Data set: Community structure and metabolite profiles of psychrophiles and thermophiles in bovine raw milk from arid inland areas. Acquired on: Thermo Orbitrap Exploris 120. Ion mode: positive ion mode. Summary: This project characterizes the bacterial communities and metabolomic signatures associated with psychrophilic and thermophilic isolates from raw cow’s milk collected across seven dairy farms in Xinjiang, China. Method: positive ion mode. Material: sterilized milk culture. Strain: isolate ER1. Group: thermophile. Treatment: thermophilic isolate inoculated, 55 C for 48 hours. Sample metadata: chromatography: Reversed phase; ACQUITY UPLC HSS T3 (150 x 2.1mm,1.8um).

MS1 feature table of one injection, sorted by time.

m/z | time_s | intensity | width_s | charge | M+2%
102.0913 | 342 | 4.5e4 | 7 | - | -
274.0922 | 342 | 4.4e4 | 8 | - | -
124.0392 | 342 | 4.0e4 | 1 | - | -
352.1236 | 342 | 3.6e4 | 4 | - | -
703.5024 | 342 | 9.4e4 | 3 | - | -
867.6289 | 342 | 7.2e4 | 3 | - | -
144.0655 | 342 | 6.8e4 | 20 | - | -
123.0917 | 342 | 5.9e4 | 9 | - | -
113.0345 | 342 | 5.7e4 | 30 | - | -
456.3314 | 342 | 4.7e4 | 3 | - | -
149.9879 | 342 | 4.3e4 | 2 | - | -
135.0804 | 342 | 3.6e4 | 3 | - | -
384.3109 | 342 | 3.5e5 | 4 | 2 | -
544.3495 | 342 | 2.8e5 | 2 | 1 | -
382.3293 | 342 | 2.3e5 | 2 | 1 | -
566.3313 | 342 | 2.2e5 | 2 | 1 | -
365.1726 | 342 | 6.1e4 | 5 | - | -
318.3007 | 342 | 4.2e4 | 6 | - | -
204.9669 | 342 | 4.1e4 | 4 | - | -
286.3105 | 342 | 2.4e5 | 3 | 1 | -
315.3093 | 342 | 1.6e5 | 3 | - | -
165.9910 | 342 | 1.2e5 | 43 | - | -
253.1799 | 342 | 9.4e4 | 6 | - | -
207.1375 | 342 | 6.8e4 | 3 | - | -
767.6138 | 342 | 6.2e4 | 4 | - | -
124.0899 | 342 | 5.2e4 | 2 | - | -
307.1889 | 342 | 4.3e4 | 4 | - | -
129.1022 | 342 | 3.6e4 | 3 | - | -
425.2149 | 343 | 4.7e4 | 24 | - | -
430.9877 | 343 | 4.6e4 | 3 | - | -
137.0458 | 343 | 4.6e4 | 5 | - | -
555.4366 | 343 | 4.1e4 | 3 | - | -
101.0108 | 343 | 3.8e4 | 4 | - | -
800.6160 | 343 | 3.5e4 | 3 | - | -
108.0228 | 343 | 1.2e5 | 14 | - | -
242.2844 | 343 | 1.1e5 | 3 | - | -
298.3105 | 343 | 4.4e4 | 4 | - | -
231.1241 | 343 | 4.1e4 | 6 | - | -
310.3106 | 343 | 3.4e4 | 4 | - | -
330.5001 | 343 | 6.3e4 | 4 | - | -
395.1828 | 343 | 4.4e4 | 2 | - | -
275.1618 | 343 | 3.9e4 | 2 | - | -
517.9025 | 344 | 2.5e5 | 6 | 2 | -
223.0965 | 344 | 8.2e4 | 4 | - | -
299.2008 | 344 | 6.7e4 | 2 | - | -
280.0968 | 344 | 4.3e4 | 5 | - | -
371.1630 | 344 | 3.9e4 | 4 | - | -
492.2932 | 344 | 3.1e5 | 2 | 1 | -
177.0547 | 344 | 1.3e5 | 3 | - | -
177.1274 | 344 | 9.2e4 | 2 | - | -
679.5619 | 344 | 8.6e4 | 3 | 1 | -
104.1070 | 344 | 5.4e4 | 2 | - | -
327.2280 | 344 | 4.0e4 | 1 | - | -
286.2740 | 344 | 3.6e4 | 2 | - | -
344.3160 | 344 | 1.8e5 | 3 | - | -
302.3055 | 344 | 1.4e5 | 3 | - | -
423.2349 | 344 | 4.8e4 | 5 | - | -
394.1345 | 344 | 4.1e4 | 3 | - | -
321.2394 | 344 | 3.6e4 | 3 | - | -
687.4427 | 344 | 3.5e4 | 3 | - | -
169.9774 | 344 | 3.4e4 | 2 | - | -
330.3004 | 344 | 4.9e5 | 3 | 1 | -
317.1360 | 344 | 1.3e5 | 4 | - | -
113.0597 | 344 | 6.2e4 | 2 | - | -
265.1040 | 344 | 5.1e4 | 2 | - | -
196.0911 | 344 | 3.4e4 | 3 | - | -
556.4411 | 344 | 3.4e4 | 2 | - | -
331.0022 | 345 | 2.3e5 | 4 | - | -
311.1854 | 345 | 2.1e5 | 2 | - | -
251.0002 | 345 | 1.4e5 | 3 | - | -
398.3084 | 345 | 1.2e5 | 2 | - | -
470.2593 | 345 | 1.2e5 | 2 | - | -
300.2898 | 345 | 1.1e5 | 3 | - | -
252.9973 | 345 | 9.1e4 | 4 | - | -
293.2455 | 345 | 8.2e4 | 1 | - | -
128.0706 | 345 | 4.8e4 | 10 | - | -
287.0862 | 345 | 4.4e4 | 2 | - | -
277.1431 | 345 | 4.4e4 | 3 | - | -
732.5529 | 345 | 4.0e4 | 9 | - | -
326.3055 | 345 | 3.9e4 | 3 | - | -
174.9923 | 345 | 3.8e4 | 2 | - | -
112.5198 | 345 | 1.1e5 | 2 | - | -
256.3000 | 345 | 9.2e4 | 4 | - | -
585.4835 | 345 | 5.3e4 | 2 | - | -
275.1853 | 345 | 5.0e4 | 2 | - | -
235.1326 | 345 | 5.0e4 | 8 | - | -
710.5127 | 345 | 3.8e4 | 2 | - | -
217.1223 | 345 | 3.7e4 | 2 | - | -
251.1811 | 346 | 4.6e4 | 4 | - | -
452.1528 | 346 | 3.0e5 | 3 | 1 | -
447.1975 | 346 | 1.9e5 | 3 | 1 | -
433.2585 | 346 | 4.3e4 | 3 | - | -
408.3106 | 346 | 4.0e4 | 2 | - | -
551.2982 | 346 | 1.3e5 | 2 | 1 | -
475.2289 | 346 | 1.3e5 | 3 | 1 | -
219.1380 | 346 | 1.3e5 | 3 | - | -
112.5198 | 346 | 1.2e5 | 5 | - | -
296.2947 | 346 | 8.8e4 | 3 | - | -
887.4797 | 346 | 4.5e4 | 2 | - | -
693.5244 | 346 | 4.4e4 | 4 | - | -
409.3830 | 346 | 3.9e4 | 3 | - | -
511.3049 | 347 | 1.1e5 | 3 | 1 | -
346.6073 | 347 | 6.7e4 | 5 | - | -
397.3468 | 347 | 4.0e4 | 3 | - | -
306.0583 | 347 | 3.8e4 | 2 | - | -
338.2669 | 347 | 1.2e5 | 2 | - | -
316.2848 | 347 | 1.0e5 | 4 | - | -
238.1564 | 347 | 4.9e4 | 2 | - | -
219.1744 | 347 | 4.8e4 | 6 | - | -
101.0113 | 347 | 3.9e4 | 2 | - | -
717.4434 | 347 | 3.8e4 | 8 | - | -
174.9569 | 347 | 3.8e4 | 9 | - | -
286.3105 | 347 | 3.4e5 | 3 | 1 | -
300.3262 | 347 | 2.1e5 | 3 | 1 | -
130.5216 | 347 | 1.3e5 | 32 | - | -
374.3631 | 347 | 1.2e5 | 4 | 1 | -
167.1067 | 347 | 9.9e4 | 4 | - | -
361.2353 | 347 | 6.8e4 | 8 | - | -
345.3195 | 347 | 4.2e4 | 4 | - | -
745.5561 | 347 | 3.4e4 | 4 | - | -
186.9810 | 347 | 2.1e5 | 42 | - | -
607.3467 | 347 | 5.1e4 | 1 | - | -
118.5275 | 347 | 4.2e4 | 3 | - | -
236.1063 | 348 | 1.1e5 | 2 | - | -
237.1065 | 348 | 7.7e4 | 2 | - | -
434.3133 | 348 | 5.6e4 | 2 | - | -
463.3279 | 348 | 5.5e4 | 2 | - | -
800.6154 | 348 | 4.3e4 | 4 | - | -
130.0863 | 348 | 3.9e4 | 4 | - | -
693.4458 | 348 | 3.8e4 | 5 | - | -
419.3018 | 348 | 5.2e5 | 3 | 1 | -
796.5693 | 348 | 3.5e5 | 2 | 1 | -
751.5112 | 348 | 2.0e5 | 2 | 1 | -
414.2153 | 348 | 1.9e5 | 2 | - | -
407.3019 | 348 | 1.3e5 | 2 | - | -
476.3235 | 348 | 1.2e5 | 3 | - | -
257.6199 | 348 | 9.4e4 | 2 | - | -
209.0130 | 348 | 8.2e4 | 41 | - | -
541.2024 | 348 | 5.8e4 | 2 | - | -
293.2109 | 348 | 4.1e4 | 7 | - | -
563.1846 | 348 | 3.1e5 | 3 | 1 | -
387.1932 | 348 | 2.1e5 | 2 | - | -
237.6055 | 348 | 1.6e5 | 2 | - | -
558.2297 | 348 | 1.3e5 | 3 | - | -
409.1753 | 348 | 1.2e5 | 2 | - | -
449.3484 | 348 | 9.0e4 | 3 | - | -
358.3317 | 348 | 8.4e4 | 6 | - | -
181.0859 | 348 | 5.8e4 | 4 | - | -
411.3625 | 348 | 4.6e4 | 6 | - | -
594.1587 | 348 | 4.1e4 | 2 | - | -
541.1202 | 348 | 3.8e4 | 3 | - | -
603.5335 | 348 | 3.8e4 | 6 | - | -
369.3058 | 349 | 1.2e5 | 2 | 2 | -
466.2286 | 349 | 6.0e4 | 2 | - | -
408.3532 | 349 | 5.2e4 | 10 | - | -
291.1943 | 349 | 4.3e4 | 5 | - | -
332.0952 | 349 | 4.0e4 | 2 | - | -
586.2602 | 349 | 9.1e4 | 3 | - | -
369.1520 | 349 | 7.3e4 | 3 | - | -
332.2584 | 349 | 6.6e4 | 2 | - | -
237.1850 | 349 | 5.8e4 | 9 | - | -
703.5749 | 349 | 4.9e4 | 6 | - | -
817.6515 | 349 | 4.4e4 | 3 | - | -
143.0339 | 349 | 3.8e4 | 1 | - | -
719.5393 | 349 | 3.7e4 | 2 | - | -
277.1778 | 349 | 1.2e5 | 4 | - | -
302.1208 | 349 | 1.1e5 | 2 | - | -
255.1955 | 349 | 9.8e4 | 3 | - | -
259.1538 | 349 | 7.8e4 | 2 | - | -
896.6825 | 349 | 5.2e4 | 10 | - | -
762.5981 | 349 | 4.4e4 | 7 | - | -
817.7055 | 349 | 4.0e4 | 4 | - | -
359.2406 | 349 | 4.0e4 | 6 | - | -
657.2727 | 349 | 3.3e5 | 2 | 1 | -
347.1702 | 349 | 1.7e5 | 2 | - | -
635.2913 | 349 | 6.8e4 | 2 | - | -
353.2929 | 349 | 5.7e4 | 2 | - | -
680.3481 | 349 | 4.9e4 | 2 | - | -
300.2532 | 349 | 4.3e4 | 2 | - | -
357.2039 | 349 | 4.2e4 | 1 | - | -
243.0838 | 349 | 4.0e4 | 3 | - | -
667.1761 | 349 | 3.4e4 | 8 | - | -
652.3174 | 350 | 9.8e4 | 3 | - | -
398.3261 | 350 | 8.8e4 | 4 | 2 | -
895.5621 | 350 | 5.9e4 | 8 | - | -
536.8015 | 350 | 4.9e4 | 2 | - | -
261.1811 | 350 | 5.5e4 | 2 | - | -
209.1536 | 350 | 1.7e5 | 3 | - | -
330.9288 | 350 | 1.2e5 | 8 | - | -
412.4152 | 350 | 4.8e4 | 2 | - | -
689.4949 | 350 | 4.4e4 | 2 | - | -
180.0656 | 350 | 3.5e4 | 2 | - | -
383.6148 | 351 | 1.8e5 | 6 | 3 | -
430.3527 | 351 | 1.0e5 | 4 | - | -
298.3105 | 351 | 1.0e5 | 2 | - | -
457.4003 | 351 | 6.2e4 | 2 | - | -
473.3180 | 351 | 6.0e4 | 14 | - | -
371.1628 | 351 | 5.7e4 | 3 | - | -
700.4981 | 351 | 5.5e4 | 11 | - | -
167.9864 | 351 | 4.6e4 | 20 | - | -
352.1241 | 351 | 4.4e4 | 5 | - | -
135.0800 | 351 | 1.5e5 | 2 | - | -
672.4261 | 351 | 1.1e5 | 3 | - | -
554.2729 | 351 | 7.8e4 | 4 | - | -
463.2784 | 351 | 7.3e4 | 2 | - | -
334.3107 | 351 | 7.2e4 | 18 | - | -
372.3475 | 351 | 6.4e4 | 2 | - | -
666.5065 | 351 | 4.7e4 | 8 | - | -
310.3108 | 351 | 4.7e4 | 5 | - | -
333.2050 | 351 | 4.4e4 | 3 | - | -
397.2011 | 351 | 2.8e5 | 3 | 1 | -
236.0695 | 351 | 8.2e4 | 2 | - | -
518.1355 | 351 | 7.3e4 | 2 | - | -
963.5956 | 351 | 5.8e4 | 14 | - | -
192.1383 | 351 | 5.0e4 | 14 | - | -
846.4425 | 351 | 5.3e5 | 2 | 1 | 12
281.1384 | 351 | 4.5e5 | 3 | 1 | -
119.0855 | 351 | 4.2e5 | 3 | 1 | -
295.1176 | 351 | 2.4e5 | 3 | - | -
458.2540 | 351 | 2.2e5 | 3 | 1 | -
867.3715 | 351 | 2.1e5 | 2 | 1 | -
473.2648 | 351 | 1.8e5 | 3 | 1 | -
446.2540 | 351 | 1.5e5 | 3 | - | -
300.3261 | 351 | 1.4e5 | 3 | - | -
515.2753 | 351 | 1.2e5 | 3 | 1 | -
650.3337 | 351 | 1.1e5 | 3 | - | -
236.5683 | 351 | 9.6e4 | 3 | - | -
483.2491 | 351 | 7.6e4 | 3 | - | -
313.3298 | 351 | 7.1e4 | 20 | - | -
235.0691 | 351 | 7.0e4 | 2 | - | -
429.3731 | 351 | 5.5e4 | 9 | - | -
510.1341 | 351 | 5.2e4 | 2 | - | -
488.3008 | 351 | 5.1e4 | 3 | - | -
185.9970 | 351 | 4.3e4 | 3 | - | -
271.2268 | 351 | 4.0e4 | 7 | - | -
255.2320 | 351 | 4.0e4 | 3 | - | -
150.9958 | 351 | 3.5e4 | 2 | - | -
766.5227 | 352 | 3.1e5 | 2 | 1 | -
119.0833 | 352 | 1.8e5 | 2 | - | -
257.0817 | 352 | 1.6e5 | 2 | - | -
744.5434 | 352 | 1.6e5 | 2 | 1 | -
208.0154 | 352 | 1.3e5 | 36 | - | -
165.0758 | 352 | 1.0e5 | 2 | - | -
299.1490 | 352 | 9.4e4 | 3 | - | -
520.1395 | 352 | 6.6e4 | 12 | - | -
255.5824 | 352 | 6.3e4 | 2 | - | -
521.1371 | 352 | 5.6e4 | 3 | - | -
486.2855 | 352 | 5.0e4 | 2 | - | -
101.0111 | 352 | 4.9e4 | 3 | - | -
185.9885 | 352 | 4.7e4 | 7 | - | -
161.9695 | 352 | 4.4e4 | 4 | - | -
482.4041 | 352 | 4.3e4 | 7 | - | -
293.2110 | 352 | 4.1e4 | 5 | - | -
346.2356 | 352 | 1.4e5 | 3 | - | -
256.5826 | 352 | 1.2e5 | 3 | - | -
491.3351 | 352 | 8.3e4 | 3 | 2 | -
723.4417 | 352 | 6.8e4 | 3 | - | -
310.1134 | 352 | 6.7e4 | 5 | - | -
423.4199 | 352 | 5.1e4 | 6 | - | -
602.5226 | 352 | 4.1e4 | 9 | - | -
306.2429 | 352 | 1.5e5 | 3 | - | -
277.0960 | 352 | 6.8e4 | 2 | - | -
701.4582 | 352 | 5.7e4 | 3 | - | -
390.3580 | 352 | 5.6e4 | 2 | - | -
129.0659 | 352 | 5.2e4 | 10 | - | -
270.2793 | 352 | 4.2e4 | 6 | - | -
523.4722 | 352 | 4.1e4 | 2 | - | -
667.1764 | 352 | 3.7e4 | 5 | - | -
131.5335 | 353 | 2.6e5 | 40 | - | -
383.3028 | 353 | 1.8e5 | 3 | 2 | -
412.3789 | 353 | 1.5e5 | 2 | - | -
558.3652 | 353 | 1.1e5 | 3 | - | -
396.3452 | 353 | 9.9e4 | 2 | - | -
128.0706 | 353 | 5.1e4 | 10 | - | -
656.6187 | 353 | 5.0e4 | 2 | - | -
285.2984 | 353 | 4.6e4 | 9 | - | -
124.0393 | 353 | 4.2e4 | 3 | - | -
281.2952 | 353 | 4.5e5 | 2 | 1 | -
700.5133 | 353 | 1.0e5 | 2 | - | -
580.3468 | 353 | 9.7e4 | 2 | - | -
422.3113 | 353 | 8.9e4 | 2 | - | -
352.3195 | 353 | 5.6e4 | 3 | - | -
337.2362 | 353 | 5.6e4 | 4 | - | -
202.1803 | 353 | 4.7e4 | 16 | - | -
481.2198 | 353 | 4.6e4 | 1 | - | -
704.5205 | 353 | 4.0e4 | 6 | - | -
137.0458 | 353 | 3.8e4 | 4 | - | -
525.3753 | 353 | 3.7e4 | 3 | - | -
221.1900 | 353 | 5.7e4 | 3 | - | -
423.1993 | 353 | 5.6e4 | 3 | - | -
355.0702 | 353 | 5.0e4 | 5 | - | -
158.9919 | 353 | 3.8e4 | 3 | - | -
837.6203 | 353 | 1.8e5 | 3 | 1 | -
297.2425 | 353 | 1.3e5 | 7 | - | -
392.8425 | 353 | 6.4e4 | 8 | - | -
418.3893 | 353 | 5.8e4 | 2 | - | -
542.4258 | 353 | 3.7e4 | 2 | - | -
395.1680 | 354 | 7.4e4 | 3 | - | -
239.2007 | 354 | 7.1e4 | 6 | - | -
274.0924 | 354 | 5.3e4 | 12 | - | -
415.3178 | 354 | 4.9e4 | 1 | - | -
390.2125 | 354 | 4.7e4 | 2 | - | -
859.6030 | 354 | 4.1e4 | 2 | - | -
278.2092 | 354 | 4.6e5 | 4 | 1 | -
295.1904 | 354 | 1.3e5 | 2 | - | -
292.2269 | 354 | 6.0e4 | 3 | - | -
280.0968 | 354 | 4.6e4 | 6 | - | -
437.2994 | 354 | 4.5e4 | 2 | - | -
331.3041 | 354 | 4.1e4 | 3 | - | -
315.1205 | 354 | 8.8e4 | 2 | - | -
731.6058 | 354 | 3.9e4 | 2 | - | -
584.4727 | 354 | 3.9e4 | 3 | - | -
197.1174 | 354 | 3.4e4 | 3 | - | -
346.2226 | 355 | 3.8e5 | 5 | 1 | -
301.1647 | 355 | 3.0e5 | 4 | 1 | -
431.3242 | 355 | 7.3e4 | 6 | - | -
175.1482 | 355 | 4.5e4 | 5 | - | -
253.2163 | 355 | 4.3e4 | 6 | - | -
183.1744 | 355 | 4.1e4 | 5 | - | -
113.0597 | 355 | 4.4e5 | 4 | - | -
290.2843 | 355 | 7.6e4 | 3 | - | -
317.1360 | 355 | 5.0e4 | 2 | - | -
355.9328 | 355 | 4.4e4 | 4 | - | -
512.4154 | 355 | 4.3e4 | 5 | - | -
408.8554 | 355 | 3.9e4 | 3 | - | -
330.5005 | 355 | 6.7e4 | 5 | - | -
395.3676 | 355 | 4.8e4 | 1 | - | -
119.5278 | 355 | 4.1e4 | 4 | - | -
720.5521 | 355 | 3.5e4 | 2 | - | -
252.1231 | 355 | 1.6e5 | 3 | - | -
752.6230 | 355 | 1.5e5 | 3 | 1 | -
311.1833 | 355 | 1.0e5 | 3 | - | -
370.3319 | 355 | 6.1e4 | 2 | - | -
120.0268 | 355 | 4.9e4 | 3 | - | -
175.9546 | 355 | 4.8e4 | 6 | - | -
253.1436 | 356 | 1.2e5 | 2 | - | -
251.2007 | 356 | 5.9e4 | 8 | - | -
269.2112 | 356 | 5.3e4 | 6 | - | -
198.1854 | 356 | 5.2e4 | 4 | - | -
723.4930 | 356 | 3.9e4 | 2 | - | -
811.6029 | 356 | 3.8e4 | 3 | - | -
290.2092 | 356 | 3.1e5 | 3 | 1 | -
268.2272 | 356 | 2.9e5 | 3 | 1 | -
693.4464 | 356 | 4.9e4 | 6 | - | -
137.9875 | 356 | 4.6e4 | 2 | - | -
199.0151 | 356 | 4.6e4 | 4 | - | -
271.2268 | 356 | 4.3e4 | 6 | - | -
109.1012 | 356 | 4.1e4 | 7 | - | -
377.8185 | 356 | 4.0e4 | 2 | - | -
328.3211 | 356 | 3.4e5 | 2 | 1 | -
251.1643 | 356 | 1.3e5 | 3 | - | -
530.4651 | 356 | 5.1e4 | 5 | - | -
135.1169 | 356 | 4.2e4 | 4 | - | -
267.1954 | 356 | 4.1e4 | 5 | - | -
226.9516 | 356 | 3.8e4 | 2 | - | -
140.0682 | 357 | 1.5e5 | 14 | - | -
577.2005 | 357 | 8.2e4 | 4 | - | -
553.4397 | 357 | 4.5e4 | 2 | - | -
161.9696 | 357 | 4.2e4 | 3 | - | -
875.7023 | 357 | 3.9e4 | 3 | - | -
358.3317 | 357 | 3.8e5 | 2 | 1 | -
101.5087 | 357 | 9.5e4 | 5 | - | -
313.2373 | 357 | 5.6e4 | 3 | - | -
225.1316 | 357 | 4.4e4 | 7 | - | -
301.1073 | 357 | 3.8e4 | 2 | - | -
288.2534 | 357 | 2.3e5 | 3 | 1 | -
572.2450 | 357 | 6.0e4 | 3 | - | -
172.1696 | 357 | 4.8e4 | 3 | - | -
719.5393 | 357 | 4.6e4 | 2 | - | -
329.2304 | 357 | 4.5e4 | 1 | - | -
277.1787 | 357 | 4.4e4 | 5 | - | -
536.6131 | 357 | 3.5e4 | 4 | - | -
411.2145 | 357 | 3.0e5 | 3 | 1 | -
356.3525 | 357 | 1.4e5 | 4 | - | -
711.3082 | 357 | 6.5e4 | 2 | - | -
872.4650 | 357 | 5.1e4 | 3 | - | -
878.6985 | 357 | 4.1e4 | 2 | - | -
743.3093 | 358 | 2.4e5 | 3 | 1 | -
328.3575 | 358 | 1.7e5 | 3 | 1 | -
688.2323 | 358 | 1.3e5 | 3 | 1 | -
191.1795 | 358 | 1.1e5 | 5 | - | -
340.3211 | 358 | 5.8e4 | 2 | - | -
766.3833 | 358 | 5.0e4 | 2 | - | -
866.6668 | 358 | 4.8e4 | 3 | - | -
574.4912 | 358 | 4.6e4 | 5 | - | -
817.6510 | 358 | 4.2e4 | 12 | - | -
195.1380 | 358 | 4.1e4 | 6 | - | -
314.3055 | 358 | 5.2e5 | 3 | 1 | -
209.1900 | 358 | 3.2e5 | 4 | 1 | -
738.3542 | 358 | 1.2e5 | 3 | - | -
250.2166 | 358 | 8.1e4 | 4 | - | -
172.9775 | 358 | 5.0e4 | 9 | - | -
897.6836 | 358 | 4.5e4 | 6 | - | -
108.0808 | 358 | 4.1e4 | 5 | - | -
768.5521 | 358 | 4.0e4 | 2 | - | -
153.1274 | 358 | 3.7e4 | 4 | - | -
851.3975 | 358 | 3.5e5 | 2 | 1 | 15
191.1431 | 358 | 1.8e5 | 3 | - | -
119.0856 | 358 | 1.2e5 | 2 | - | -
135.0804 | 358 | 9.0e4 | 3 | - | -
